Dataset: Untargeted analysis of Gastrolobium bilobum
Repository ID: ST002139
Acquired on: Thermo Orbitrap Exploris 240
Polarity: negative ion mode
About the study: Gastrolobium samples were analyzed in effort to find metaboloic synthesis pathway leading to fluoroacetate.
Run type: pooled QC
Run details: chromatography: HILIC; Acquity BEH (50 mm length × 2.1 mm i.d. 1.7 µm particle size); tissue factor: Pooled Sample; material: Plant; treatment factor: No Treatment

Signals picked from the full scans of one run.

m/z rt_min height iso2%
272.090 1.53 1.5e6 -
215.033 1.54 1.5e6 -
91.004 1.55 3.7e7 1
334.102 1.55 1.1e6 -
307.083 1.55 1.1e6 34
197.067 1.55 6.7e5 -
271.106 1.55 6.5e5 -
61.988 1.55 2.8e6 -
187.038 1.55 1.5e6 35
250.072 1.56 1.5e6 -
331.067 1.58 1.2e7 3
61.988 1.58 2.9e6 -
112.986 1.59 3.1e6 -
231.932 1.59 7.1e6 -
228.994 1.59 2.2e6 -
273.075 1.59 1.9e6 33
187.942 1.59 8.4e5 -
170.833 1.59 8.4e5 -
283.103 1.59 8.2e5 -
232.932 1.59 7.1e5 -
168.836 1.59 5.3e5 -
469.112 1.60 5.9e5 33
169.834 1.60 9.7e5 -
297.869 1.60 8.5e5 -
167.837 1.60 8.4e5 -
261.892 1.60 8.2e5 -
171.831 1.60 5.4e5 -
299.866 1.61 8.8e5 -
197.808 1.61 7.7e7 46
195.811 1.61 6.5e7 -
91.004 1.61 4.1e7 -
201.802 1.61 7.6e6 -
193.816 1.61 3.6e6 -
205.840 1.61 3.3e6 -
207.837 1.61 2.8e6 -
221.903 1.61 2.4e6 -
179.840 1.61 1.5e6 -
181.838 1.61 1.3e6 -
196.811 1.61 1.3e6 -
234.054 1.61 9.7e5 -
223.900 1.61 9.5e5 -
209.834 1.61 9.5e5 -
203.799 1.61 6.9e5 -
174.840 1.62 4.1e6 -
172.842 1.62 3.9e6 -
198.077 1.62 2.2e6 -
176.837 1.62 1.3e6 -
92.928 1.62 8.3e5 -
191.020 1.62 7.3e5 -
239.056 1.62 5.8e5 -
263.889 1.62 5.2e5 -
226.996 1.62 3.8e6 -
80.975 1.62 3.3e6 -
249.125 1.62 2.7e6 -
202.079 1.62 2.6e6 -
285.101 1.62 9.7e5 -
215.140 1.62 1.1e7 -
153.869 1.62 1.0e7 -
155.866 1.62 6.8e6 -
208.935 1.62 4.4e6 -
134.895 1.62 3.2e6 -
251.117 1.62 2.6e6 33
210.931 1.62 2.3e6 -
154.869 1.62 1.3e6 -
157.863 1.62 1.2e6 -
315.072 1.62 8.9e5 -
194.906 1.62 7.4e5 -
156.866 1.62 7.2e5 -
288.908 1.62 5.7e5 -
160.842 1.63 1.1e7 99
164.836 1.63 3.6e6 10
136.892 1.63 1.2e6 -
158.847 1.63 6.5e5 -
134.865 1.63 6.2e5 -
82.972 1.63 1.8e6 -
91.004 1.64 3.6e7 -
108.902 1.64 1.2e6 -
110.899 1.64 9.1e5 -
132.868 1.64 8.3e5 -
118.931 1.64 7.6e5 -
128.960 1.66 3.2e7 7
296.882 1.66 3.0e6 20
380.844 1.66 1.4e6 30
212.921 1.66 1.3e6 15
464.805 1.66 7.5e5 32
202.079 1.69 3.0e6 -
479.141 1.69 1.4e6 6
216.088 1.69 2.5e6 1
133.051 1.70 9.1e5 -
89.024 1.70 5.0e5 -
197.067 1.71 1.3e6 2
151.061 1.71 9.1e5 -
187.038 1.71 6.5e5 34
132.868 1.71 5.4e5 -
378.204 1.71 2.4e6 3
233.078 1.71 1.9e6 3
269.055 1.71 1.0e6 32
92.007 1.72 8.6e5 -
204.030 1.72 8.9e5 -
61.988 1.72 8.1e5 -
201.124 1.72 7.2e5 -
133.051 1.72 6.4e5 -
421.135 1.73 5.4e5 -
89.024 1.75 5.5e5 -
132.868 1.75 8.2e5 -
91.004 1.76 3.9e7 -
151.061 1.77 8.1e5 -
197.067 1.77 7.8e5 -
187.038 1.77 6.9e5 -
160.062 1.77 6.0e5 -
282.084 1.77 8.6e5 -
172.958 1.77 5.5e5 -
89.024 1.77 7.4e5 -
218.963 1.77 5.1e5 -
132.868 1.78 7.8e5 -
256.059 1.78 4.3e6 32
266.088 1.78 3.3e6 4
283.078 1.78 2.0e6 3
220.083 1.78 1.2e6 4
334.076 1.78 1.1e6 -
241.047 1.78 7.7e5 -
119.035 1.78 6.7e5 -
345.083 1.80 1.5e6 4
533.151 1.80 5.7e5 -
299.077 1.80 5.3e5 -
335.054 1.80 5.2e5 25
189.040 1.80 7.0e6 1
89.024 1.80 9.5e5 -
226.996 1.81 5.2e5 -
413.109 1.81 7.3e6 5
231.932 1.81 2.7e6 2
303.085 1.82 1.4e6 30
330.104 1.82 8.1e5 -
155.010 1.82 8.0e5 -
355.104 1.82 6.0e5 -
313.114 1.82 3.4e6 3
299.089 1.82 1.3e6 4
481.097 1.82 6.8e5 -
381.102 1.82 5.0e5 -
91.004 1.83 4.0e7 -
89.024 1.83 1.7e6 -
331.080 1.83 5.3e5 -
269.088 1.83 5.1e5 -
341.109 1.83 8.6e5 -
132.868 1.84 1.1e6 -
315.072 1.85 2.3e6 3
134.865 1.85 9.5e5 -
89.024 1.86 2.6e6 -
293.049 1.86 2.2e6 2
113.024 1.86 5.1e5 -
242.052 1.86 1.3e6 2
328.045 1.86 7.6e5 -
91.004 1.86 3.9e7 -
215.033 1.86 7.9e6 32
132.868 1.86 1.1e6 -
101.024 1.87 8.3e5 -
157.062 1.87 5.4e5 -
179.056 1.88 1.9e7 1
225.062 1.88 6.4e6 2
89.024 1.88 5.9e6 1
61.988 1.88 3.5e6 -
113.024 1.88 1.2e6 -
143.035 1.88 1.1e6 -
59.014 1.88 1.1e6 -
133.051 1.88 7.2e5 -
149.046 1.88 5.3e5 -
239.077 1.88 9.9e6 2
161.046 1.88 2.0e6 -
229.048 1.88 1.6e6 31
162.982 1.88 1.5e6 -
299.077 1.88 1.5e6 -
160.062 1.88 1.4e6 -
71.014 1.88 1.2e6 -
119.035 1.88 1.1e6 -
173.082 1.89 5.3e6 -
131.071 1.89 2.1e6 -
266.088 1.89 1.6e6 5
239.054 1.89 1.2e6 -
316.948 1.90 2.1e6 2
112.986 1.90 1.6e7 1
248.960 1.90 2.1e6 2
384.935 1.90 1.6e6 -
452.923 1.90 1.4e6 -
180.973 1.90 9.5e5 -
520.910 1.90 9.0e5 -
588.897 1.90 6.4e5 -
656.885 1.90 5.4e5 -
266.088 1.92 1.8e6 -
89.024 1.93 2.3e6 -
161.046 1.93 1.0e6 -
105.019 1.93 8.8e5 -
175.025 1.93 5.4e5 -
91.004 1.93 3.9e7 -
179.056 1.93 8.6e6 1
225.062 1.93 4.4e6 -
163.061 1.93 3.0e6 -
207.051 1.93 2.6e6 -
181.072 1.93 2.0e6 -
119.035 1.93 1.5e6 -
343.125 1.93 1.2e6 -
101.024 1.93 8.1e5 -
227.077 1.93 6.7e5 -
239.077 1.94 1.5e7 2
193.072 1.94 2.4e6 -
209.067 1.94 2.2e6 -
61.988 1.94 5.2e5 -
91.004 1.96 4.0e7 -
329.109 1.96 1.1e6 -
132.868 1.96 8.6e5 -
134.865 1.96 6.5e5 -
337.078 1.98 5.1e5 -
91.004 1.98 3.8e7 -
89.024 1.98 6.1e5 -
209.067 1.98 3.2e6 1
149.046 1.98 2.8e6 -
105.019 1.98 1.7e6 -
61.988 1.98 1.2e6 -
243.018 2.01 1.3e6 -
329.109 2.01 1.2e6 -
311.006 2.01 5.5e5 -
397.096 2.01 5.5e5 -
475.167 2.02 8.0e5 -
431.141 2.02 1.4e6 -
191.056 2.03 3.1e7 1
276.034 2.03 9.0e5 -
405.102 2.03 2.4e6 3
259.044 2.03 1.1e6 -
383.120 2.04 8.7e6 3
305.049 2.04 6.7e5 -
91.004 2.05 4.0e7 -
344.040 2.05 5.7e5 -
331.984 2.06 7.4e5 -
320.092 2.06 9.1e5 -
232.931 2.07 2.7e6 1
229.937 2.07 1.3e6 14
231.932 2.07 2.5e7 -
475.130 2.07 6.5e6 -
187.942 2.07 3.2e6 -
233.930 2.07 6.7e5 -
387.115 2.08 3.9e7 4
533.172 2.08 1.4e7 6
341.109 2.08 5.4e6 3
404.105 2.08 5.0e6 -
455.102 2.08 3.4e6 4
202.079 2.08 1.4e6 -
507.157 2.08 1.1e6 -
683.225 2.08 1.0e6 -
491.162 2.08 9.2e5 -
377.086 2.08 8.8e5 29
447.136 2.08 7.6e5 -
521.172 2.08 6.9e5 -
59.242 2.08 6.5e5 -
551.183 2.08 6.2e5 -
505.177 2.10 1.0e6 6
259.044 2.10 7.1e5 -
91.004 2.10 4.1e7 -
405.101 2.10 1.1e6 -
276.034 2.10 6.6e5 -
281.088 2.10 5.1e5 -
145.062 2.10 7.7e5 -
383.120 2.12 9.9e6 3
245.043 2.12 1.4e6 -
104.035 2.12 1.3e6 -
305.049 2.12 5.2e5 -
245.034 2.12 3.7e6 4
325.078 2.12 1.6e6 -
337.078 2.13 3.5e6 3
367.111 2.13 2.4e6 -
351.102 2.13 8.8e6 -
175.047 2.13 7.4e6 -
191.020 2.13 3.0e6 -
132.041 2.13 2.9e6 -
373.084 2.13 9.7e5 -
147.030 2.13 8.5e5 -
133.014 2.14 2.3e7 1
131.046 2.14 8.7e6 -
375.052 2.14 8.3e5 -
329.083 2.14 8.3e5 -
263.100 2.14 7.7e5 -
285.082 2.14 1.2e6 -
92.007 2.14 1.0e6 -
323.110 2.14 6.4e5 -
199.034 2.15 6.6e5 -
338.109 2.16 5.4e5 -
146.046 2.17 5.1e6 -
315.081 2.17 5.2e5 -
331.984 2.17 5.1e5 -
225.062 2.17 4.7e6 -
371.120 2.17 2.1e6 -
165.040 2.17 1.8e6 -
215.033 2.17 5.7e5 -
112.986 2.18 2.7e6 -
61.988 2.18 7.6e5 -
405.101 2.19 7.1e5 -
259.044 2.19 6.0e5 -
262.057 2.22 4.4e6 2
254.052 2.22 5.9e5 -
330.044 2.22 5.8e5 -
525.121 2.22 5.3e5 -
132.868 2.22 7.3e5 -
276.034 2.23 1.5e6 -
267.072 2.24 2.3e6 -
195.051 2.24 1.0e6 -
61.988 2.26 1.1e6 -
254.052 2.26 7.9e5 -
133.014 2.27 8.6e6 -
168.981 2.27 1.2e6 -
237.898 2.27 5.9e5 -
194.946 2.28 1.2e7 -
292.923 2.28 6.7e6 -
96.970 2.28 5.4e6 -
176.936 2.28 3.9e6 -
390.900 2.28 9.9e5 -
412.882 2.28 7.5e5 -
230.991 2.29 1.4e6 -
289.033 2.29 3.2e6 2
314.905 2.29 6.2e5 -
132.868 2.30 1.1e6 -
91.004 2.31 3.8e7 -
191.020 2.31 2.6e6 3
203.020 2.32 9.8e5 -
254.052 2.32 7.4e5 -
383.120 2.33 8.9e5 -
91.004 2.33 3.9e7 -
191.056 2.34 1.4e7 1
173.104 2.34 3.1e6 -
195.051 2.34 2.1e6 -
165.040 2.34 1.3e6 -
61.988 2.36 2.0e6 -
192.929 2.36 1.3e6 38
146.923 2.37 7.7e5 -
91.004 2.38 3.6e7 -
132.868 2.39 1.2e6 -
202.079 2.39 2.4e6 -
132.868 2.40 1.4e6 -
92.007 2.40 9.1e5 -
133.014 2.40 5.6e5 -
202.079 2.43 2.8e6 -
136.863 2.43 5.3e5 -
112.986 2.43 2.9e6 -
132.868 2.43 1.5e6 -
91.004 2.43 3.8e7 -
134.865 2.43 1.2e6 -
202.079 2.45 2.7e6 -
333.059 2.46 1.8e6 -
158.979 2.48 1.9e6 16
272.959 2.48 1.0e6 -
304.909 2.48 6.2e5 16
92.007 2.49 8.3e5 -
194.927 2.50 8.0e7 -
96.960 2.50 2.2e7 -
196.923 2.50 7.4e6 -
231.932 2.50 2.4e6 -
98.956 2.50 9.8e5 -
289.024 2.50 5.3e5 -
91.004 2.50 3.9e7 -
133.014 2.50 1.4e6 -
245.984 2.50 9.5e5 -
191.020 2.50 6.6e5 -
61.988 2.51 1.9e6 -
132.868 2.51 1.2e6 -
146.939 2.52 5.6e5 -
132.868 2.53 1.1e6 -
91.004 2.54 3.7e7 -
146.939 2.54 6.7e5 -
61.988 2.54 1.3e6 -
202.079 2.55 2.2e6 -
61.988 2.56 1.1e6 -
146.939 2.56 7.4e5 -
202.079 2.57 2.3e6 -
112.986 2.57 2.3e6 -
91.004 2.58 3.7e7 -
146.939 2.59 7.1e5 -
180.900 2.59 6.8e5 -
61.988 2.60 8.8e5 -
92.007 2.60 8.4e5 -
91.004 2.62 3.7e7 -
174.956 2.62 2.9e6 2
92.007 2.63 8.5e5 -
92.007 2.65 8.8e5 -
146.939 2.66 7.1e5 -
91.004 2.68 3.6e7 -
92.007 2.69 8.4e5 -
132.868 2.71 8.3e5 -
146.939 2.73 7.1e5 -
91.004 2.73 3.6e7 -
202.079 2.74 2.8e6 -
91.004 2.75 3.6e7 -
112.986 2.75 2.4e6 -
61.988 2.75 7.2e5 -
91.004 2.79 3.6e7 -
146.939 2.80 7.8e5 -
91.004 2.82 3.3e7 -
61.988 2.82 6.9e5 -
91.004 2.85 3.5e7 -
132.868 2.85 7.6e5 -
146.939 2.88 8.6e5 -
61.988 2.90 7.1e5 -
146.939 2.92 8.9e5 -
178.978 2.92 1.2e6 -
